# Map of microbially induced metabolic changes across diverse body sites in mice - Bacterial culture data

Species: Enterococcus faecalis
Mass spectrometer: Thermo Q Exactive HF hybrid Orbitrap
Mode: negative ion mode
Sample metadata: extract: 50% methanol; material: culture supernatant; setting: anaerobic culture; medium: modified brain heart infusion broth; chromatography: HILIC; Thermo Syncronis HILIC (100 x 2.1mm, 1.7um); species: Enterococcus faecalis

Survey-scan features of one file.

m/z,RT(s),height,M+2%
197.066,253,2.9e4,-
274.857,253,1.7e4,-
159.899,253,1.5e4,-
198.076,253,1.3e4,-
241.092,253,1.1e4,-
201.051,254,2.9e4,-
201.926,254,2.9e4,-
159.896,254,2.4e4,-
183.885,254,1.2e4,-
199.880,254,9.6e4,-
206.854,254,6.8e4,-
229.860,254,4.9e4,-
151.060,254,4.4e4,-
262.833,254,4.3e4,-
208.061,254,3.9e4,-
305.086,254,3.2e4,-
182.873,254,3.1e4,-
185.844,254,3.0e4,-
343.081,254,2.9e4,-
169.989,254,2.9e4,-
285.839,254,2.8e4,-
208.851,254,2.3e4,-
242.854,254,2.3e4,-
259.900,254,2.2e4,-
57.967,254,2.1e4,-
313.868,254,2.0e4,-
97.968,254,1.8e4,-
121.913,254,1.8e4,-
84.951,254,1.6e4,-
89.017,254,1.6e4,-
288.834,254,1.5e4,-
301.833,254,1.4e4,-
411.223,254,1.3e4,-
89.008,255,9.1e4,-
158.900,255,6.4e4,-
351.092,255,6.2e4,-
183.847,255,5.0e4,-
287.087,255,3.3e4,-
301.103,255,2.7e4,-
203.905,255,2.7e4,-
213.123,255,2.7e4,-
239.827,255,2.6e4,-
214.934,255,2.4e4,-
268.821,255,2.3e4,-
395.118,255,2.3e4,-
291.097,255,2.2e4,-
258.923,255,1.5e4,-
251.851,255,1.2e4,-
89.040,256,6.0e4,-
290.862,256,3.3e4,-
390.102,256,1.3e4,-
341.063,256,1.1e4,-
148.062,257,8.6e4,-
222.810,257,8.1e4,-
88.040,257,6.7e4,-
178.920,257,3.3e4,-
131.046,257,3.2e4,-
275.102,257,3.1e4,-
89.031,257,1.4e4,-
260.113,257,1.1e4,-
278.827,257,1.6e4,-
186.953,257,1.3e4,-
89.040,258,8.4e4,-
202.071,258,2.0e4,-
139.039,258,1.7e4,-
89.017,258,1.3e4,-
95.050,258,1.3e4,-
234.953,258,1.2e4,-
183.029,258,1.2e4,-
144.959,259,4.8e4,-
168.989,259,4.1e4,-
170.045,259,3.8e4,-
212.978,259,3.5e4,-
162.838,259,2.9e4,-
129.055,259,1.5e4,-
198.087,259,5.4e4,-
185.949,259,3.3e4,-
214.071,259,3.1e4,-
269.853,259,2.2e4,-
159.869,259,1.6e4,-
180.917,259,1.1e4,-
89.008,260,8.9e4,-
267.856,260,3.7e4,-
216.821,260,1.7e4,-
176.874,260,1.7e4,-
89.019,260,1.7e4,-
283.129,260,1.7e4,-
245.077,260,1.6e4,-
287.055,260,1.2e4,-
157.871,261,4.9e4,-
312.093,261,2.7e4,-
155.873,262,1.1e5,-
172.946,262,1.5e4,-
237.039,262,1.3e4,-
200.055,262,1.2e4,-
336.080,262,2.4e4,-
329.006,262,2.4e4,-
459.171,262,2.3e4,-
259.129,262,2.3e4,-
425.239,263,6.7e4,-
300.097,263,6.5e4,-
314.098,263,6.2e4,-
297.069,263,4.5e4,-
341.095,263,3.7e4,-
283.067,263,2.6e4,-
265.058,263,1.7e4,-
89.030,263,1.6e4,-
514.187,263,1.1e4,-
89.040,264,8.6e4,-
298.128,264,4.6e4,-
146.045,264,4.5e4,-
157.967,264,1.7e4,-
287.040,264,1.4e4,-
373.032,264,1.2e4,-
262.038,265,1.0e5,-
422.122,266,1.4e4,-
316.897,266,1.0e5,-
318.894,266,6.3e4,-
171.007,266,4.8e4,-
220.047,266,4.7e4,-
260.020,266,3.7e4,-
354.870,266,2.7e4,-
352.873,266,2.5e4,-
162.982,266,2.3e4,-
299.030,266,1.8e4,-
226.082,266,1.7e4,-
190.071,266,1.7e4,-
277.049,266,1.7e4,-
346.976,266,1.6e4,-
385.073,266,1.5e4,-
277.072,266,1.3e4,-
249.991,266,1.3e4,-
328.071,266,1.3e4,-
173.004,266,1.3e4,-
193.032,266,1.3e4,-
274.955,266,1.2e4,-
225.062,267,1.1e5,-
136.028,267,1.1e5,-
92.025,267,1.1e5,-
203.018,267,1.0e5,-
158.045,267,5.4e4,-
238.128,267,4.7e4,-
291.957,267,4.0e4,-
247.044,267,3.5e4,-
181.036,267,3.2e4,-
304.046,267,2.8e4,-
234.955,267,2.7e4,-
219.043,267,2.4e4,-
359.144,267,1.1e4,-
339.903,267,1.1e4,-
374.129,268,4.4e4,-
282.154,268,2.3e4,-
90.028,268,1.1e4,-
409.244,268,1.1e5,-
115.020,268,5.5e4,-
249.054,268,1.8e4,-
326.171,268,1.4e4,-
195.106,268,1.1e4,-
89.040,271,6.5e4,-
144.030,271,6.2e4,-
366.129,271,2.3e4,-
180.899,271,1.3e4,-
312.074,271,1.2e4,-
222.810,271,5.9e4,-
206.996,271,3.3e4,-
322.103,271,2.9e4,-
199.108,271,2.9e4,-
331.092,271,1.7e4,-
306.093,271,1.6e4,-
332.099,271,1.5e4,-
361.114,271,1.4e4,-
230.081,271,1.1e4,-
89.009,272,6.4e4,-
84.990,272,6.3e4,-
171.029,272,1.6e4,-
284.098,272,1.6e4,-
189.931,272,1.1e4,-
89.040,273,6.4e4,-
128.959,273,5.3e4,-
398.090,273,1.1e4,-
214.082,273,1.1e5,-
102.948,273,5.2e4,-
157.871,273,4.2e4,-
157.036,273,3.5e4,-
102.956,273,2.5e4,-
304.114,273,1.9e4,-
108.935,273,1.8e4,-
443.190,273,1.6e4,-
284.957,273,1.4e4,-
430.028,273,1.2e4,-
89.019,273,1.1e4,-
89.008,274,6.6e4,-
339.198,274,3.9e4,-
416.166,274,2.0e4,-
245.946,274,1.5e4,-
298.139,274,1.3e4,-
201.957,275,9.4e4,-
173.056,275,9.1e4,-
255.821,275,3.0e4,-
331.103,275,1.6e4,-
258.915,275,1.1e4,-
202.035,276,6.4e4,-
188.932,276,1.6e4,-
143.046,276,1.5e4,-
114.024,276,1.1e4,-
241.118,276,1.1e5,-
100.926,276,5.6e4,-
246.846,276,5.3e4,-
244.849,276,5.1e4,-
174.001,276,5.0e4,-
185.949,276,4.6e4,-
101.980,276,3.6e4,-
261.087,276,3.3e4,-
151.060,276,3.3e4,-
235.925,276,3.2e4,-
160.841,276,3.0e4,-
257.818,276,2.8e4,-
213.888,276,2.7e4,-
215.885,276,1.7e4,-
248.843,276,1.5e4,-
144.943,276,1.2e4,-
328.186,277,9.3e4,-
146.965,277,5.3e4,-
369.114,277,3.7e4,-
193.815,277,3.2e4,-
331.107,277,2.8e4,-
129.975,277,1.9e4,-
146.923,277,1.8e4,-
192.928,277,1.8e4,-
207.918,277,1.5e4,-
136.862,277,1.2e4,-
196.978,277,1.1e4,-
134.865,278,2.0e4,-
224.826,278,1.7e4,-
271.985,278,3.8e4,-
222.829,278,2.1e4,-
208.855,278,1.8e4,-
317.990,278,1.7e4,-
256.022,278,1.7e4,-
311.882,278,1.3e4,-
185.993,279,9.3e4,-
262.038,279,6.7e4,-
173.962,279,4.5e4,-
89.040,279,3.4e4,-
326.048,279,3.3e4,-
387.139,279,3.2e4,-
187.990,279,2.8e4,-
277.139,279,2.7e4,-
145.931,279,2.5e4,-
286.014,279,2.0e4,-
300.791,279,1.8e4,-
286.880,279,1.8e4,-
316.150,279,1.6e4,-
112.953,279,1.5e4,-
425.202,279,1.5e4,-
380.712,279,1.3e4,-
202.957,279,1.2e4,-
174.022,279,1.2e4,-
202.035,280,1.0e5,-
267.952,280,3.9e4,-
343.124,280,3.6e4,-
285.144,280,2.9e4,-
309.101,280,2.3e4,-
336.949,280,1.8e4,-
348.969,280,1.8e4,-
185.092,280,1.7e4,-
173.025,280,1.4e4,-
128.047,280,9.2e4,-
128.423,280,4.5e4,-
85.999,280,4.4e4,-
85.029,280,4.1e4,-
131.042,280,3.2e4,-
296.036,280,3.2e4,-
297.151,280,3.1e4,-
361.179,280,3.0e4,-
281.063,280,2.9e4,-
206.996,280,2.8e4,-
222.043,280,1.7e4,-
215.103,280,1.6e4,-
212.972,280,1.6e4,-
130.050,280,1.1e4,-
245.059,281,8.5e4,-
242.012,281,8.1e4,-
325.183,281,7.4e4,-
321.173,281,7.3e4,-
121.029,281,4.9e4,-
225.965,281,4.7e4,-
346.972,281,4.6e4,-
381.129,281,4.3e4,-
128.386,281,2.9e4,-
166.008,281,2.9e4,-
276.076,281,2.7e4,-
128.417,281,2.7e4,-
243.930,281,2.4e4,-
249.077,281,2.1e4,-
118.926,281,2.1e4,-
389.130,281,1.9e4,-
243.954,281,1.9e4,-
98.949,281,1.8e4,-
127.457,281,1.6e4,-
157.931,281,1.5e4,-
355.006,281,1.5e4,-
124.987,281,1.5e4,-
153.868,281,1.5e4,-
412.020,281,1.1e5,-
430.082,281,1.1e5,-
277.072,281,9.2e4,-
252.086,281,8.2e4,-
311.167,281,6.7e4,-
328.983,281,5.0e4,-
318.998,281,4.6e4,-
210.957,281,4.5e4,-
374.101,281,4.2e4,-
294.129,281,4.1e4,-
280.983,281,3.9e4,-
287.123,281,3.8e4,-
355.094,281,3.5e4,-
139.006,281,3.2e4,-
446.056,281,3.2e4,-
302.098,281,2.8e4,-
311.135,281,2.7e4,-
358.004,281,2.6e4,-
358.124,281,2.2e4,-
216.050,281,2.1e4,-
444.033,281,2.0e4,-
121.971,281,1.7e4,-
494.260,281,1.7e4,-
188.056,281,1.6e4,-
269.939,281,1.5e4,-
123.970,281,1.5e4,-
317.868,281,1.4e4,-
310.972,281,1.2e4,-
153.957,281,1.2e4,-
283.978,282,9.8e4,-
228.959,282,9.6e4,-
310.996,282,9.4e4,-
355.994,282,7.9e4,-
191.030,282,7.0e4,-
164.011,282,6.9e4,-
229.936,282,5.3e4,-
258.074,282,5.0e4,-
339.999,282,4.2e4,-
439.030,282,4.0e4,-
189.040,282,3.9e4,-
419.155,282,3.7e4,-
82.029,282,3.7e4,-
214.015,282,3.4e4,-
188.941,282,3.3e4,-
364.036,282,3.1e4,-
390.868,282,3.0e4,-
226.052,282,2.9e4,-
333.998,282,2.8e4,-
438.042,282,2.8e4,-
265.147,282,2.7e4,-
194.962,282,2.7e4,-
320.996,282,2.5e4,-
182.093,282,2.3e4,-
171.077,282,2.0e4,-
439.041,282,2.0e4,-
414.139,282,2.0e4,-
322.039,282,1.8e4,-
127.637,282,1.8e4,-
128.433,282,1.7e4,-
186.933,282,1.5e4,-
321.988,282,1.4e4,-
127.242,282,1.3e4,-
128.617,282,1.2e4,-
232.931,282,1.1e5,-
105.960,282,9.9e4,-
117.928,282,8.4e4,-
307.059,282,4.9e4,-
329.041,282,3.9e4,-
591.062,282,3.9e4,-
174.040,282,3.2e4,-
351.999,282,3.2e4,-
144.029,282,3.1e4,-
127.654,282,3.1e4,-
269.962,282,3.0e4,-
297.030,282,2.9e4,-
307.157,282,2.0e4,-
169.958,282,2.0e4,-
82.954,282,2.0e4,-
264.072,282,1.9e4,-
130.229,282,1.5e4,-
128.403,282,1.4e4,-
127.487,282,1.1e4,-
293.141,283,9.9e4,-
228.986,283,4.9e4,-
266.983,283,4.8e4,-
225.965,283,4.5e4,-
201.039,283,4.5e4,-
124.991,283,4.0e4,-
246.933,283,3.7e4,-
276.034,283,3.6e4,-
127.685,283,3.4e4,-
332.960,283,3.4e4,-
96.960,283,3.1e4,-
347.046,283,2.9e4,-
266.077,283,2.8e4,-
128.418,283,2.7e4,-
